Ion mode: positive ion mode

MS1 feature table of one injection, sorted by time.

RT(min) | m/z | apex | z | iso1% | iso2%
15.60 | 182.970 | 6.9e1 | - | - | -
15.60 | 938.519 | 5.0e1 | - | - | -
15.60 | 658.574 | 3.7e1 | - | - | -
15.60 | 577.512 | 3.2e1 | - | - | -
15.60 | 435.266 | 2.3e1 | - | - | -
15.60 | 181.122 | 2.1e1 | - | - | -
15.60 | 486.473 | 1.5e1 | - | - | -
15.61 | 510.470 | 5.5e1 | 1 | 43 | -
15.61 | 634.573 | 5.4e1 | - | - | -
15.61 | 383.251 | 4.6e1 | - | - | -
15.61 | 567.526 | 3.7e1 | - | - | -
15.61 | 650.378 | 2.1e1 | - | - | -
15.61 | 167.987 | 1.5e1 | - | - | -
15.62 | 632.562 | 4.9e1 | - | - | -
15.62 | 551.494 | 4.3e1 | - | - | -
15.62 | 650.612 | 4.0e1 | - | - | -
15.62 | 609.572 | 3.0e1 | - | - | -
15.62 | 642.545 | 2.7e1 | - | - | -
15.62 | 657.585 | 1.8e1 | - | - | -
15.63 | 574.498 | 5.1e1 | - | - | -
15.63 | 582.552 | 4.5e1 | - | - | -
15.63 | 616.550 | 4.2e1 | - | - | -
15.63 | 614.520 | 2.9e1 | - | - | -
15.63 | 158.965 | 2.0e1 | - | - | -
15.63 | 698.601 | 1.9e1 | - | - | -
15.63 | 700.631 | 1.9e1 | - | - | -
15.63 | 651.594 | 1.8e1 | - | - | -
15.63 | 114.022 | 1.7e1 | - | - | -
15.63 | 495.446 | 1.6e1 | - | - | -
15.64 | 512.484 | 3.9e1 | - | - | -
15.64 | 607.557 | 3.3e1 | - | - | -
15.64 | 672.598 | 3.1e1 | - | - | -
15.64 | 783.513 | 2.1e1 | - | - | -
15.64 | 313.898 | 2.0e1 | - | - | -
15.64 | 453.756 | 1.6e1 | - | - | -
15.64 | 526.505 | 4.4e1 | - | - | -
15.64 | 506.437 | 2.7e1 | - | - | -
15.64 | 315.180 | 2.2e1 | - | - | -
15.64 | 103.962 | 2.1e1 | - | - | -
15.64 | 544.445 | 1.8e1 | - | - | -
15.64 | 687.613 | 1.5e1 | - | - | -
15.65 | 578.533 | 7.4e1 | - | - | -
15.65 | 604.536 | 5.6e1 | - | - | -
15.65 | 406.304 | 4.0e1 | - | - | -
15.65 | 628.542 | 3.4e1 | - | - | -
15.65 | 577.505 | 3.3e1 | - | - | -
15.65 | 549.483 | 3.2e1 | - | - | -
15.66 | 636.595 | 5.8e1 | - | - | -
15.66 | 646.567 | 4.3e1 | - | - | -
15.66 | 539.506 | 3.3e1 | - | - | -
15.66 | 597.583 | 2.7e1 | - | - | -
15.66 | 558.454 | 2.3e1 | - | - | -
15.66 | 533.444 | 1.9e1 | - | - | -
15.67 | 286.899 | 1.5e1 | - | - | -
15.67 | 486.467 | 1.4e1 | - | - | -
15.67 | 732.682 | 1.3e1 | - | - | -
15.68 | 588.501 | 4.9e1 | - | - | -
15.68 | 406.311 | 4.8e1 | - | - | -
15.68 | 591.514 | 4.4e1 | - | - | -
15.68 | 507.238 | 3.6e1 | - | - | -
15.68 | 525.489 | 3.0e1 | - | - | -
15.68 | 704.647 | 2.0e1 | - | - | -
15.68 | 102.132 | 1.4e1 | - | - | -
15.69 | 560.484 | 4.7e1 | - | - | -
15.69 | 579.535 | 4.4e1 | - | - | -
15.69 | 563.483 | 3.3e1 | - | - | -
15.69 | 690.636 | 2.6e1 | - | - | -
15.69 | 338.329 | 5.4e1 | - | - | -
15.69 | 650.600 | 4.2e1 | - | - | -
15.69 | 619.553 | 3.1e1 | - | - | -
15.69 | 494.445 | 2.6e1 | - | - | -
15.69 | 427.290 | 2.4e1 | - | - | -
15.69 | 504.409 | 2.1e1 | - | - | -
15.70 | 562.497 | 6.5e1 | 1 | 54 | -
15.70 | 596.575 | 5.8e1 | - | - | -
15.70 | 528.510 | 3.1e1 | - | - | -
15.70 | 142.991 | 2.7e1 | - | - | -
15.70 | 675.620 | 2.1e1 | - | - | -
15.70 | 655.578 | 1.9e1 | - | - | -
15.70 | 712.635 | 1.7e1 | - | - | -
15.70 | 471.316 | 1.5e1 | - | - | -
15.71 | 638.606 | 4.6e1 | - | - | -
15.71 | 782.510 | 3.5e1 | - | - | -
15.71 | 651.631 | 2.3e1 | - | - | -
15.72 | 143.964 | 7.3e1 | - | - | -
15.72 | 690.622 | 3.0e1 | - | - | -
15.72 | 635.589 | 2.9e1 | - | - | -
15.72 | 597.568 | 2.0e1 | - | - | -
15.72 | 601.514 | 1.9e1 | - | - | -
15.73 | 568.549 | 6.5e1 | - | - | -
15.73 | 365.252 | 5.7e1 | - | - | -
15.73 | 648.594 | 5.5e1 | - | - | -
15.73 | 624.591 | 5.3e1 | - | - | -
15.73 | 623.577 | 3.5e1 | - | - | -
15.73 | 482.435 | 2.8e1 | - | - | -
15.73 | 523.472 | 2.7e1 | - | - | -
15.74 | 536.486 | 6.1e1 | - | - | -
15.74 | 644.554 | 4.1e1 | - | - | -
15.74 | 664.628 | 4.0e1 | - | - | -
15.74 | 649.587 | 3.6e1 | - | - | -
15.74 | 542.528 | 2.6e1 | - | - | -
15.74 | 484.453 | 2.5e1 | - | - | -
15.74 | 453.764 | 2.0e1 | - | - | -
15.75 | 540.511 | 6.2e1 | - | - | -
15.75 | 546.467 | 3.4e1 | - | - | -
15.75 | 505.214 | 2.1e1 | - | - | -
15.75 | 596.567 | 5.3e1 | - | - | -
15.75 | 582.547 | 5.3e1 | - | - | -
15.75 | 638.618 | 5.0e1 | - | - | -
15.75 | 599.377 | 4.9e1 | - | - | -
15.75 | 601.381 | 3.6e1 | - | - | -
15.75 | 663.620 | 2.6e1 | - | - | -
15.75 | 633.381 | 1.9e1 | - | - | -
15.75 | 113.971 | 1.8e1 | - | - | -
15.75 | 419.300 | 1.5e1 | - | - | -
15.76 | 568.539 | 6.3e1 | - | - | -
15.76 | 243.881 | 5.1e1 | - | - | -
15.76 | 630.550 | 4.8e1 | - | - | -
15.76 | 573.359 | 3.0e1 | - | - | -
15.76 | 532.456 | 2.8e1 | - | - | -
15.76 | 625.593 | 2.8e1 | - | - | -
15.76 | 684.584 | 2.5e1 | - | - | -
15.76 | 229.140 | 1.8e1 | - | - | -
15.76 | 687.614 | 1.7e1 | - | - | -
15.77 | 604.533 | 7.3e1 | - | - | -
15.77 | 524.484 | 6.0e1 | - | - | -
15.77 | 632.562 | 5.8e1 | - | - | -
15.77 | 582.560 | 5.4e1 | - | - | -
15.77 | 485.311 | 4.5e1 | - | - | -
15.77 | 115.968 | 2.7e1 | - | - | -
15.77 | 553.364 | 2.6e1 | - | - | -
15.77 | 559.463 | 1.8e1 | - | - | -
15.78 | 554.525 | 7.6e1 | - | - | -
15.78 | 538.493 | 7.0e1 | 1 | 48 | -
15.78 | 813.440 | 6.7e1 | - | - | -
15.78 | 976.497 | 5.7e1 | - | - | -
15.78 | 567.538 | 4.6e1 | - | - | -
15.78 | 678.625 | 4.4e1 | - | - | -
15.78 | 352.176 | 4.2e1 | - | - | -
15.78 | 614.510 | 3.8e1 | - | - | -
15.78 | 609.562 | 3.8e1 | - | - | -
15.78 | 561.488 | 3.2e1 | - | - | -
15.78 | 619.562 | 3.1e1 | - | - | -
15.78 | 455.253 | 1.8e1 | - | - | -
15.79 | 616.532 | 5.5e1 | - | - | -
15.79 | 624.607 | 4.9e1 | - | - | -
15.79 | 660.597 | 3.9e1 | - | - | -
15.79 | 560.471 | 3.8e1 | - | - | -
15.79 | 541.527 | 3.6e1 | - | - | -
15.79 | 110.022 | 3.2e1 | - | - | -
15.79 | 575.501 | 2.8e1 | - | - | -
15.79 | 399.190 | 2.8e1 | - | - | -
15.79 | 513.492 | 2.5e1 | - | - | -
15.79 | 928.174 | 2.1e1 | - | - | -
15.79 | 927.162 | 1.9e1 | - | - | -
15.79 | 627.526 | 1.5e1 | - | - | -
15.80 | 592.533 | 7.6e1 | - | - | -
15.80 | 548.483 | 5.7e1 | - | - | -
15.80 | 676.615 | 4.5e1 | - | - | -
15.80 | 494.436 | 3.0e1 | - | - | -
15.80 | 535.464 | 2.5e1 | - | - | -
15.80 | 716.648 | 2.3e1 | - | - | -
15.80 | 140.966 | 1.6e1 | - | - | -
15.80 | 672.589 | 3.3e1 | - | - | -
15.80 | 165.992 | 2.2e1 | - | - | -
15.81 | 600.508 | 4.5e1 | - | - | -
15.81 | 581.545 | 3.6e1 | - | - | -
15.81 | 586.490 | 3.5e1 | - | - | -
15.81 | 529.334 | 3.3e1 | - | - | -
15.81 | 555.529 | 3.3e1 | - | - | -
15.81 | 689.634 | 1.7e1 | - | - | -
15.82 | 553.509 | 4.9e1 | - | - | -
15.82 | 413.246 | 3.7e1 | - | - | -
15.82 | 496.450 | 3.3e1 | - | - | -
15.82 | 516.419 | 1.4e1 | - | - | -
15.83 | 646.584 | 4.4e1 | 1 | 67 | -
15.83 | 511.476 | 2.3e1 | - | - | -
15.83 | 492.431 | 1.9e1 | - | - | -
15.83 | 531.351 | 1.6e1 | - | - | -
15.84 | 522.471 | 4.7e1 | - | - | -
15.84 | 551.496 | 4.0e1 | - | - | -
15.84 | 146.983 | 3.8e1 | - | - | -
15.84 | 575.492 | 3.3e1 | - | - | -
15.84 | 601.517 | 2.4e1 | - | - | -
15.84 | 758.521 | 1.6e1 | - | - | -
15.85 | 650.603 | 5.4e1 | - | - | -
15.85 | 662.615 | 4.6e1 | - | - | -
15.85 | 532.463 | 1.8e1 | - | - | -
15.85 | 698.604 | 1.6e1 | - | - | -
15.85 | 971.514 | 1.4e1 | - | - | -
15.85 | 726.645 | 1.4e1 | - | - | -
15.85 | 487.358 | 1.3e1 | - | - | -
15.86 | 616.543 | 5.6e1 | - | - | -
15.86 | 588.501 | 4.6e1 | - | - | -
15.86 | 546.462 | 3.7e1 | - | - | -
15.86 | 577.505 | 3.7e1 | - | - | -
15.86 | 617.530 | 3.0e1 | - | - | -
15.86 | 556.532 | 2.8e1 | - | - | -
15.86 | 716.623 | 2.2e1 | - | - | -
15.86 | 970.534 | 1.5e1 | - | - | -
